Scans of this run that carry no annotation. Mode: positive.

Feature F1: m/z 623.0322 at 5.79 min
Intense (above 40% of base peak): m/z 540.004, 623.032
Moderate (10-40%): m/z 393.963, 415.967, 455.982, 475.989, 477.985, 558.015
Faint (below 10%): m/z 289.930, 331.944, 351.950, 413.971, 457.979, 541.008

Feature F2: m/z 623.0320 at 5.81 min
Intense (above 40% of base peak): m/z 540.004, 623.032
Moderate (10-40%): m/z 393.964, 413.971, 415.965, 455.983, 475.990, 477.985, 558.015
Faint (below 10%): m/z 269.923, 289.930, 329.945, 331.944, 351.951, 457.979, 541.007

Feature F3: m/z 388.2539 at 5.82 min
Intense (above 40% of base peak): m/z 223.045, 225.023, 299.049, 320.247
Moderate (10-40%): m/z 142.061, 207.017, 226.026, 281.038, 300.049, 321.251, 334.262, 356.225, 357.232, 358.217, 386.292
Faint (below 10%): m/z 93.039, 95.017, 95.055, 102.060, 131.059, 149.017, 155.069, 167.034, 224.047, 269.149, 283.024, 335.265, 370.239

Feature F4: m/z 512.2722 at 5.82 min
Intense (above 40% of base peak): m/z 394.287
Moderate (10-40%): m/z 334.264, 341.295, 395.291, 430.266, 476.294
Faint (below 10%): m/z 335.265, 416.269, 432.262, 451.302, 477.299

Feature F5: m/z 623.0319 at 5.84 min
Intense (above 40% of base peak): m/z 540.004, 623.032
Moderate (10-40%): m/z 393.964, 413.970, 415.966, 455.984, 475.991, 477.985, 541.006, 558.017
Faint (below 10%): m/z 125.964, 289.930, 290.914, 331.943, 351.951, 457.979, 478.982

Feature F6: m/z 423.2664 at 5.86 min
Intense (above 40% of base peak): m/z 363.242, 423.266
Moderate (10-40%): m/z 303.216
Faint (below 10%): m/z 69.032, 81.035, 83.052, 90.944, 143.061, 149.106, 157.078, 161.106, 175.126, 177.140, 265.038, 320.249, 355.199, 357.212, 364.245, 365.251, 370.240, 371.212, 373.211, 388.236, 421.749

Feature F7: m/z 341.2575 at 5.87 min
Intense (above 40% of base peak): m/z 341.257
Moderate (10-40%): m/z 109.070, 137.070
Faint (below 10%): m/z 82.011, 93.039, 95.052, 107.054, 119.057, 135.091, 137.106, 157.080, 220.945

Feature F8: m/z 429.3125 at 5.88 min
Intense (above 40% of base peak): m/z 429.315
Moderate (10-40%): m/z 334.269
Faint (below 10%): m/z 119.057, 137.018, 147.091, 156.078, 173.109, 218.895, 335.270, 337.261, 373.225, 385.210, 388.237, 390.251, 394.287, 399.211, 412.346

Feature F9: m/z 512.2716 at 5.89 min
Intense (above 40% of base peak): m/z 334.264, 394.288
Moderate (10-40%): m/z 335.268, 395.292, 416.271, 476.295
Faint (below 10%): m/z 362.262, 430.268, 432.265, 477.299

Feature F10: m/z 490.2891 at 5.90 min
Intense (above 40% of base peak): m/z 334.264, 362.261, 394.289
Moderate (10-40%): m/z 156.077, 162.090, 335.267, 395.292, 422.285, 430.266
Faint (below 10%): m/z 144.041, 144.076, 149.107, 184.073, 220.916, 320.250, 332.249, 363.264, 370.240, 396.288, 398.238, 431.271, 487.365, 488.386

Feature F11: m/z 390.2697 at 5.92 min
Intense (above 40% of base peak): m/z 322.263
Moderate (10-40%): m/z 120.073, 323.266, 336.279, 358.241
Faint (below 10%): m/z 337.283, 354.291, 360.240, 372.257, 390.270

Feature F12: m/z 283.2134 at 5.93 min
Intense (above 40% of base peak): m/z 155.083
Moderate (10-40%): m/z 81.035, 83.051, 93.036, 107.054, 109.071, 121.074, 123.089, 125.068, 135.089, 141.102, 153.103
Faint (below 10%): m/z 79.018, 95.052, 97.069, 113.066, 133.074, 135.054, 145.076, 149.105, 183.095, 191.158, 205.174, 223.190, 224.190, 251.186, 255.098, 266.981

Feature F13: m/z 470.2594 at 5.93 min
Intense (above 40% of base peak): m/z 144.076, 434.282
Moderate (10-40%): m/z 348.212, 352.275, 362.226, 376.274, 435.282
Faint (below 10%): m/z 145.081, 330.202, 363.234, 377.280

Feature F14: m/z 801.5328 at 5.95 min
Intense (above 40% of base peak): m/z 376.274
Moderate (10-40%): m/z 377.278, 412.252
Faint (below 10%): m/z 413.256, 414.250

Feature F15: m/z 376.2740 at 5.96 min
Intense (above 40% of base peak): m/z 376.273
Moderate (10-40%): m/z 336.280, 337.283
Faint (below 10%): m/z 98.029, 322.263, 323.265, 330.198, 338.287, 348.209, 362.227, 374.255

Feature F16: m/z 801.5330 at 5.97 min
Intense (above 40% of base peak): m/z 376.274
Moderate (10-40%): m/z 377.278, 412.252
Faint (below 10%): m/z 414.250

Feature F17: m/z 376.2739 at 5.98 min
Intense (above 40% of base peak): m/z 336.279, 376.274
Moderate (10-40%): m/z 317.197, 337.283
Faint (below 10%): m/z 95.052, 121.073, 137.998, 151.010, 156.008, 166.998, 245.211, 291.151, 318.200, 322.261, 330.204, 338.289, 348.212, 358.266, 359.221, 362.227, 374.257

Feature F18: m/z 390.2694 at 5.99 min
Intense (above 40% of base peak): m/z 322.263
Moderate (10-40%): m/z 120.073, 323.266, 336.280
Faint (below 10%): m/z 88.042, 337.283, 354.291, 358.241

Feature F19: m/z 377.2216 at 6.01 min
Intense (above 40% of base peak): m/z 317.197, 377.221
Moderate (10-40%): m/z 151.012
Faint (below 10%): m/z 249.168, 318.199, 337.203

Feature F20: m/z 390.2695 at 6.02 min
Intense (above 40% of base peak): m/z 322.263
Moderate (10-40%): m/z 120.073, 323.266, 336.280
Faint (below 10%): m/z 88.042, 337.283, 354.292, 358.241

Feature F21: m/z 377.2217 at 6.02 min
Intense (above 40% of base peak): m/z 317.197, 377.221
Moderate (10-40%): m/z 151.011
Faint (below 10%): m/z 152.016, 249.162, 318.200, 319.207

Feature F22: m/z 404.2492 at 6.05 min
Intense (above 40% of base peak): m/z 102.024, 134.054, 336.243
Moderate (10-40%): m/z 88.042, 337.247
Faint (below 10%): m/z 144.040, 368.270, 372.220, 404.246

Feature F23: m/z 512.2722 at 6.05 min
Intense (above 40% of base peak): m/z 334.264, 394.288
Moderate (10-40%): m/z 162.089, 335.266, 352.275, 362.260, 395.291, 416.270, 476.294, 477.296
Faint (below 10%): m/z 144.076, 156.078, 363.263, 396.292, 417.273, 430.266

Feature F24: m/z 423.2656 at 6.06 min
Intense (above 40% of base peak): m/z 156.039, 358.225, 390.254
Moderate (10-40%): m/z 275.185, 328.217, 363.241, 423.265
Faint (below 10%): m/z 95.053, 109.071, 110.028, 124.009, 145.053, 224.925, 251.075, 330.203, 348.211, 359.230, 368.844, 391.252

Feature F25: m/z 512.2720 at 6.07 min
Intense (above 40% of base peak): m/z 334.263, 394.288
Moderate (10-40%): m/z 156.078, 162.089, 335.267, 352.276, 362.259, 395.291, 416.270, 476.293
Faint (below 10%): m/z 144.075, 186.091, 233.174, 336.271, 353.277, 363.263, 396.290, 417.275, 477.297

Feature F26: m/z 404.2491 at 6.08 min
Intense (above 40% of base peak): m/z 134.054, 336.244
Moderate (10-40%): m/z 88.042, 102.024, 337.247
Faint (below 10%): m/z 97.031, 109.071, 133.073, 135.059, 142.058, 144.040, 156.045, 303.005, 343.211, 368.271

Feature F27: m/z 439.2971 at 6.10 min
Intense (above 40% of base peak): m/z 379.274, 439.297
Moderate (10-40%): m/z 380.277
Faint (below 10%): m/z 321.200, 339.211, 357.227, 404.346, 405.349, 418.371, 437.281

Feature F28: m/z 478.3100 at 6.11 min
Intense (above 40% of base peak): m/z 336.280, 396.303
Moderate (10-40%): m/z 337.283, 397.306
Faint (below 10%): m/z 398.309, 418.283, 476.365, 478.309

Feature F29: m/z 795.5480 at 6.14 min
Intense (above 40% of base peak): m/z 795.548
Faint (below 10%): m/z 239.219, 313.261, 539.284, 551.501

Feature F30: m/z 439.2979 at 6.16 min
Intense (above 40% of base peak): m/z 379.273, 439.297
Moderate (10-40%): m/z 380.277
Faint (below 10%): m/z 337.194, 339.209

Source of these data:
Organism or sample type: Cyanobacteria
Acquired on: maXis
Method: C18 reversed phase, ESI, maXis Q-TOF
Project: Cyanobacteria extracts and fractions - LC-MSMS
